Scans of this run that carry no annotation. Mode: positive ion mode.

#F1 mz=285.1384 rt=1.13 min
major [above 25% of base peak]:
110.0705, 152.0568
moderate [5-25%]:
135.0288, 153.0397, 153.0603
minor [below 5%]:
169.0164

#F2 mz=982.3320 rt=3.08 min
major [above 25% of base peak]:
145.0499, 163.0610, 325.1145
moderate [5-25%]:
85.0273, 127.0374, 326.1180, 487.1630
minor [below 5%]:
146.0524, 164.0651, 289.0973, 327.1212, 649.2168

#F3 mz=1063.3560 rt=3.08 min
major [above 25% of base peak]:
145.0502, 163.0608, 325.1139
moderate [5-25%]:
326.1156, 487.1659
minor [below 5%]:
85.0278, 127.0374, 146.0551, 164.0654, 289.0943, 327.1214, 649.2202

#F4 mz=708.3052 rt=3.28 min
major [above 25% of base peak]:
157.0618, 159.0772, 175.0718, 201.0877, 226.0840, 244.0937, 245.0809, 247.1293, 262.1047, 288.1206, 315.1301, 316.1168, 333.1396, 403.1485, 444.1746, 462.1834, 577.2120, 708.3047

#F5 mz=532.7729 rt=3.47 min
major [above 25% of base peak]:
86.0958, 156.0772, 185.1651, 235.1206, 253.1302
moderate [5-25%]:
110.0712, 172.0720, 187.0703, 213.1602, 254.1341, 284.0908, 301.1150, 316.1154, 352.1985, 387.1516, 501.1968
minor [below 5%]:
413.1380, 484.1705

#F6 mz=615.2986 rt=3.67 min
major [above 25% of base peak]:
173.0923, 231.0626, 330.1304
moderate [5-25%]:
86.0950, 136.0759, 185.1674, 201.1242, 203.0674, 229.1189, 232.0670, 278.1144, 286.1768, 302.0956, 302.1362, 331.1335, 443.2154
minor [below 5%]:
215.1424, 298.1428

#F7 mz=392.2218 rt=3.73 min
major [above 25% of base peak]:
110.0702, 120.0794, 127.0862, 130.0492, 155.0816, 170.0447, 212.1023
moderate [5-25%]:
86.0952, 115.0496, 147.0783, 156.0827, 172.1084, 186.0876, 187.0707, 226.1155, 256.1633, 263.1409, 297.1952

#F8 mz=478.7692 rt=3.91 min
major [above 25% of base peak]:
84.0436, 84.0792, 86.0965, 102.0550, 129.1031, 132.1029, 157.1371, 166.0878, 197.1300, 199.1081, 215.1369, 227.1076, 231.1151, 356.1538

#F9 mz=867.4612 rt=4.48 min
major [above 25% of base peak]:
437.2046, 867.4601
moderate [5-25%]:
171.1130, 181.0977, 199.1084, 199.1809, 227.1774, 239.1031, 265.1183, 284.1975, 344.1640, 403.2703, 431.2655, 438.2081, 792.4268
minor [below 5%]:
285.2007, 340.1555, 362.1726

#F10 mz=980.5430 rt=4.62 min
major [above 25% of base peak]:
437.2026, 438.2080, 980.5500
moderate [5-25%]:
171.1134, 199.1102, 227.1768, 284.1966, 318.1801, 329.2214, 340.1573, 397.2810, 403.2710, 431.2646, 516.3564, 544.3492, 584.2675, 754.3701, 905.5131

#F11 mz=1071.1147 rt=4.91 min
major [above 25% of base peak]:
494.2941, 495.2971, 552.2971, 553.3003
moderate [5-25%]:
156.0328, 492.2779, 496.2962, 510.2895, 512.3041, 516.2764, 530.3143, 534.2880, 554.2983
minor [below 5%]:
178.0152, 339.2686, 517.2782, 531.3203, 535.2886

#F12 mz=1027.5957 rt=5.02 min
major [above 25% of base peak]:
156.0328, 510.2890, 511.2923, 528.2991, 529.3030
moderate [5-25%]:
464.2844, 465.2875, 492.2790, 512.2901, 530.3007
minor [below 5%]:
337.2530, 355.2636, 493.2826, 550.2802

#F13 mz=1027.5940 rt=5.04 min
major [above 25% of base peak]:
156.0328, 510.2887, 511.2922, 528.2996, 529.3021
moderate [5-25%]:
464.2830, 492.2793, 512.2909, 530.3029
minor [below 5%]:
157.0359, 337.2535, 355.2657, 465.2878, 493.2814, 513.2908

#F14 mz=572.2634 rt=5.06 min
major [above 25% of base peak]:
572.2632
minor [below 5%]:
137.0602, 473.3214, 478.2971, 489.3161, 491.3344, 492.3368, 536.3640, 554.2516, 569.2479, 570.2418

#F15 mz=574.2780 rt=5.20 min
major [above 25% of base peak]:
574.2786
minor [below 5%]:
140.0378, 142.9393, 161.1327, 180.0337, 321.2570, 339.2720, 473.3217, 492.3323, 494.2915, 536.2576, 536.3595, 538.2571

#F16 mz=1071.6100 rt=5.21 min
major [above 25% of base peak]:
494.2941, 495.2972, 552.2974
moderate [5-25%]:
496.2966, 512.3044, 513.3090, 516.2762, 530.3153, 531.3184, 534.2867, 535.2894, 553.3002, 554.3000
minor [below 5%]:
156.0329, 178.0149, 339.2690, 517.2781, 1059.6228

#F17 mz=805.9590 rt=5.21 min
major [above 25% of base peak]:
494.2940, 495.2970, 516.2759, 534.2866, 552.2963
moderate [5-25%]:
156.0329, 178.0157, 339.2684, 496.2955, 512.3041, 517.2802, 535.2884, 553.2992, 554.2987
minor [below 5%]:
238.0746, 513.3051, 530.3148, 536.2870

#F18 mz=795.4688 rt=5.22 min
major [above 25% of base peak]:
494.2941, 495.2971
moderate [5-25%]:
156.0331, 339.2698, 496.2948, 512.3040
minor [below 5%]:
201.1651, 215.1805, 238.0750, 497.2952, 513.3071, 530.3159

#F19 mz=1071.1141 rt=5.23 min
major [above 25% of base peak]:
494.2941, 495.2979, 512.3046, 552.2961, 553.2999
moderate [5-25%]:
496.2966, 513.3079, 516.2773, 530.3141, 534.2860, 535.2896, 554.2972
minor [below 5%]:
156.0332, 339.2698, 517.2808, 531.3165, 536.2870, 1059.6179

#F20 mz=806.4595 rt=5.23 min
major [above 25% of base peak]:
494.2943, 495.2978, 516.2762, 534.2864, 552.2961
moderate [5-25%]:
156.0323, 178.0147, 339.2694, 496.2944, 512.3030, 517.2795, 535.2886, 553.3000, 554.2955
minor [below 5%]:
238.0758, 513.3085, 530.3129, 536.2891

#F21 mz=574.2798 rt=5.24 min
major [above 25% of base peak]:
574.2783
minor [below 5%]:
180.0318, 538.2574, 556.2632, 572.0295

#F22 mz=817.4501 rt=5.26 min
major [above 25% of base peak]:
178.0148, 494.2946, 516.2773, 534.2867, 552.2962, 553.2999
moderate [5-25%]:
495.2982, 517.2789, 518.2776, 535.2889, 554.2985, 574.2769
minor [below 5%]:
156.0328, 496.2895, 498.2636, 536.2858, 548.2170, 575.2861

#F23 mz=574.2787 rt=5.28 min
major [above 25% of base peak]:
574.2786
minor [below 5%]:
142.9382, 451.3070, 554.3731, 572.2601

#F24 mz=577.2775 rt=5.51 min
major [above 25% of base peak]:
577.2785
moderate [5-25%]:
142.9385
minor [below 5%]:
457.3277, 575.2684

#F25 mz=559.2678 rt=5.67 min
major [above 25% of base peak]:
559.2675
moderate [5-25%]:
142.9386
minor [below 5%]:
144.9342, 160.9489, 458.3340, 476.3463, 556.2690, 557.2516

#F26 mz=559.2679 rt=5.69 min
major [above 25% of base peak]:
559.2682
moderate [5-25%]:
142.9387
minor [below 5%]:
144.9380, 160.9498, 458.3290, 557.2566

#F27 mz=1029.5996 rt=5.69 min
major [above 25% of base peak]:
417.3375, 418.3408, 435.3483, 497.2940, 515.3046
moderate [5-25%]:
399.3269, 436.3522, 498.2969, 516.3071, 869.6850
minor [below 5%]:
381.3169, 400.3301, 419.3445, 499.2950, 517.3057, 870.6888, 949.6410

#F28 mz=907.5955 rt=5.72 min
major [above 25% of base peak]:
417.3374, 418.3409
moderate [5-25%]:
381.3167, 399.3268, 400.3307, 435.3472, 436.3513, 497.2940, 498.2975, 515.3041, 516.3080
minor [below 5%]:
419.3439, 499.2956

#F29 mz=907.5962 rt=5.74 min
major [above 25% of base peak]:
417.3374, 418.3406
moderate [5-25%]:
381.3169, 399.3268, 400.3299, 435.3478, 436.3512, 497.2942, 498.2977, 515.3040, 516.3071
minor [below 5%]:
419.3442

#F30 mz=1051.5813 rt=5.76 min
major [above 25% of base peak]:
457.3300, 458.3329, 537.2864
moderate [5-25%]:
439.3194, 538.2897
minor [below 5%]:
459.3364, 539.2894, 971.6233, 972.6289

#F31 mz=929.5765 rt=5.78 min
major [above 25% of base peak]:
457.3300, 458.3329
moderate [5-25%]:
439.3200, 459.3354, 537.2857
minor [below 5%]:
440.3219, 538.2883, 559.2688

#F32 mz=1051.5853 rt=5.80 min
major [above 25% of base peak]:
457.3289, 518.2901, 536.3017, 537.2957
moderate [5-25%]:
439.3229, 458.3318, 520.2854, 538.2999, 547.2672, 558.2833, 559.2695
minor [below 5%]:
440.3209, 519.2953

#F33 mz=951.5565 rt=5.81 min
major [above 25% of base peak]:
558.2847, 559.2708, 560.2741
moderate [5-25%]:
561.2759
minor [below 5%]:
496.3064

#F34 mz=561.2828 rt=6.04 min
major [above 25% of base peak]:
561.2835
moderate [5-25%]:
142.9386
minor [below 5%]:
144.9357, 160.9493

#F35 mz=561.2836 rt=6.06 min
major [above 25% of base peak]:
561.2831
moderate [5-25%]:
142.9386
minor [below 5%]:
144.9357, 160.9504, 559.2704

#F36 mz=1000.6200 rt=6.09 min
major [above 25% of base peak]:
401.3423, 466.2990, 467.3027, 481.2984
moderate [5-25%]:
341.2841, 402.3455, 468.3007, 482.2996, 484.3089
minor [below 5%]:
126.0215, 403.3480, 483.3018, 485.3119, 517.3150, 920.6672

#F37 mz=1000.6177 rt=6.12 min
major [above 25% of base peak]:
401.3422, 466.2987, 467.3018, 481.2983
moderate [5-25%]:
402.3452, 468.3035, 482.3004, 484.3095
minor [below 5%]:
341.2839, 383.3286, 403.3478, 463.2920, 469.3030, 483.2978, 485.3120

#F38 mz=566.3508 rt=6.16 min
major [above 25% of base peak]:
122.0265, 144.9362, 164.0370, 349.2899, 367.3004, 563.2863, 564.2848
moderate [5-25%]:
111.0806, 142.9409, 146.0259, 148.0023, 201.1621, 239.1854, 297.2599, 350.2919, 368.3024, 512.3196, 528.3109

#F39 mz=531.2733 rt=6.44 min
major [above 25% of base peak]:
142.9384, 531.2726
moderate [5-25%]:
160.9480, 528.2742
minor [below 5%]:
143.9369, 144.9366, 255.2086, 285.2453, 379.3443, 495.3100, 529.2763

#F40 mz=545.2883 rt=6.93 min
major [above 25% of base peak]:
142.9386, 545.2883
minor [below 5%]:
144.9351, 160.9498

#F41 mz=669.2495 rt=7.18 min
major [above 25% of base peak]:
601.2637, 602.2653
moderate [5-25%]:
200.9537, 603.2686
minor [below 5%]:
604.2704

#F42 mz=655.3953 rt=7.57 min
major [above 25% of base peak]:
597.3541, 655.3959
moderate [5-25%]:
443.2593, 501.2974, 502.3011, 505.2864, 598.3650, 653.1915
minor [below 5%]:
551.1850, 563.3257, 601.2601

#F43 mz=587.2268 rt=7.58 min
major [above 25% of base peak]:
587.2296
moderate [5-25%]:
483.2197, 484.2279, 485.2224, 511.2148, 512.2128, 527.2088, 528.2126, 543.2410, 544.2427, 545.2625
minor [below 5%]:
455.2253, 456.2267, 482.2140, 486.2289, 513.2183

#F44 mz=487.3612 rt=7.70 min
major [above 25% of base peak]:
487.3613
minor [below 5%]:
142.9361

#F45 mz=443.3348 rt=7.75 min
major [above 25% of base peak]:
443.3358
moderate [5-25%]:
228.1015, 243.1232, 256.1090

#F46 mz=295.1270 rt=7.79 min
major [above 25% of base peak]:
235.0870, 241.0874, 242.0946
moderate [5-25%]:
206.0822, 207.0926, 213.0901, 214.1010, 220.0829, 221.1011, 227.0741, 227.0896, 228.0982, 233.0727, 234.0799, 236.1073, 249.1006, 250.1077, 256.1095

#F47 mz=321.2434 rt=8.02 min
major [above 25% of base peak]:
151.1119, 321.2455
moderate [5-25%]:
95.0837, 105.0702, 107.0854, 109.0634, 109.1015, 121.1026, 123.0810, 123.1159, 133.1035, 135.0789, 137.0958, 147.1164, 149.0961, 152.1126, 165.1291, 303.2320

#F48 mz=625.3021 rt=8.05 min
major [above 25% of base peak]:
622.0286, 623.0318, 625.3015
moderate [5-25%]:
477.9895, 540.0052, 552.2745, 565.2806
minor [below 5%]:
393.9702, 455.9862, 475.9934, 479.2494, 553.2755, 558.0192, 566.2869

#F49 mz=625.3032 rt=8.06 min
major [above 25% of base peak]:
622.0290, 623.0315, 625.3021
moderate [5-25%]:
540.0056, 552.2734, 565.2815
minor [below 5%]:
331.9554, 393.9697, 413.9744, 455.9911, 475.9952, 477.9910, 479.2474, 541.0095, 553.2762, 558.0175, 566.2886

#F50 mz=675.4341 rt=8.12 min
major [above 25% of base peak]:
349.2142, 350.2169
moderate [5-25%]:
184.0753, 184.8895, 200.9507, 351.2155, 375.2293
minor [below 5%]:
675.4378

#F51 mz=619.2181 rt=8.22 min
major [above 25% of base peak]:
472.2252, 473.2308, 474.2420, 475.9928, 477.9895, 500.2202, 532.2104, 533.2131, 534.2261, 535.2308, 540.0065, 558.0156, 619.2172
moderate [5-25%]:
488.2190, 490.2350, 497.1990, 498.2022, 499.2155

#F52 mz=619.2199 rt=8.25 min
major [above 25% of base peak]:
472.2256, 474.2409, 475.9947, 477.9895, 532.2104, 534.2253, 540.0066, 558.0170, 619.2173
moderate [5-25%]:
393.9687, 455.9888, 473.2311, 475.2424, 498.2056, 499.2125, 500.2185, 533.2123, 535.2299

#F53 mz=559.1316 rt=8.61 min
major [above 25% of base peak]:
559.1311
moderate [5-25%]:
184.8888
minor [below 5%]:
517.2310

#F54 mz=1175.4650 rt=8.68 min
major [above 25% of base peak]:
587.2292, 588.2322, 589.2444, 590.2476
moderate [5-25%]:
591.2506

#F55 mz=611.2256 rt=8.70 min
major [above 25% of base peak]:
609.2123, 609.3365, 611.2252
moderate [5-25%]:
200.9512, 505.1968, 506.2025, 533.1964, 534.1981, 535.2098, 536.2165, 537.2283, 538.2287, 565.2195
minor [below 5%]:
507.2130, 539.2473, 540.2527, 567.2314, 608.2471

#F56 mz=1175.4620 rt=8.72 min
major [above 25% of base peak]:
587.2293, 588.2318, 589.2446, 590.2474
moderate [5-25%]:
591.2510

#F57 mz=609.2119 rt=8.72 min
major [above 25% of base peak]:
502.2318, 535.2133, 606.2418, 609.2104
moderate [5-25%]:
184.8889, 200.9538, 475.2604, 503.2432, 533.1996, 534.1984, 536.2165, 537.2247, 547.2269, 590.2483, 607.2466

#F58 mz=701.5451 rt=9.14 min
major [above 25% of base peak]:
701.5479
moderate [5-25%]:
184.0720, 184.8890
minor [below 5%]:
80.9452

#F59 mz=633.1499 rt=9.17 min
major [above 25% of base peak]:
633.1490
minor [below 5%]:
184.8894, 284.8120, 631.4664

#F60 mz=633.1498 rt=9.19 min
major [above 25% of base peak]:
633.1498
minor [below 5%]:
226.9516, 294.8656

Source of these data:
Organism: Kyphosus sandwicensis
Instrument: maXis
Preparation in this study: Gut section extracts analysed by untargeted LC-MS/MS on a maXis qTOF instrument; extraction blanks included.
Sample: setting: farmed; treatment: Sargassum diet; material: gut (foregut or midgut)
Dataset: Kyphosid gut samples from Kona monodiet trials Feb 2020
